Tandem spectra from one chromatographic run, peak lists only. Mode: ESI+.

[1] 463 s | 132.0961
strong (>30%): 132.100 115.962 114.954 86.097
weak (<5%): 109.939

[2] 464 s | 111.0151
strong (>30%): 106.016 88.002

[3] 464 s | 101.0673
strong (>30%): 101.071
medium (5-30%): 101.113

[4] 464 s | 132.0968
strong (>30%): 115.964 106.013 100.969 97.951 86.095

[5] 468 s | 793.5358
strong (>30%): 791.593 791.556 791.516 790.541 758.635 756.693 655.423 633.354 620.754 524.845 508.367 502.319 473.299 435.028 352.288 193.124 183.100 96.921 86.093
medium (5-30%): 506.829 455.800 379.226

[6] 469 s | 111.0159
strong (>30%): 109.015 106.013 98.963 88.021 88.005
medium (5-30%): 97.005

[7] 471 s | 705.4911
strong (>30%): 703.487 205.205 205.148 127.114 95.052
medium (5-30%): 702.575 701.478 662.153 639.517 553.008 433.003 424.328 409.231 389.791 388.176 377.270 345.238 326.226 312.864 205.129 204.246 133.140

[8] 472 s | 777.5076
strong (>30%): 775.513 774.566 773.957 740.508 716.131 605.395 581.389 580.370 509.573 504.753 490.320 459.006 379.260 368.784 356.884 353.999 325.171 283.257 261.107 249.148 215.143
medium (5-30%): 773.587

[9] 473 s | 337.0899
strong (>30%): 335.228 335.166 316.198 212.065 200.067 167.856 141.091 103.076

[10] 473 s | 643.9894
strong (>30%): 640.440 624.443 607.641 606.726 600.813 570.081 558.113 545.956 531.197 450.820 433.312 391.316 381.226 361.196 352.329 310.284 297.142 291.219 284.919 277.164 265.153 171.013

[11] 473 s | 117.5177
strong (>30%): 115.961
medium (5-30%): 88.324

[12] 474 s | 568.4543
strong (>30%): 565.552 551.444 549.205 435.045 358.333 327.204 240.147 239.180 162.041 133.084
medium (5-30%): 565.443 553.838 553.449 552.453 506.687 458.827 445.159 415.250 335.183 322.867 255.236 178.111

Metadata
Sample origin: Homo sapiens
Acquired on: maXis
Sample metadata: method: C18 reverse phase, ESI positive, maXis; clinical group: healthy; material: facial skin swab; extract: ethanol-water 1:1
Dataset: Shiseido skin samples
MassIVE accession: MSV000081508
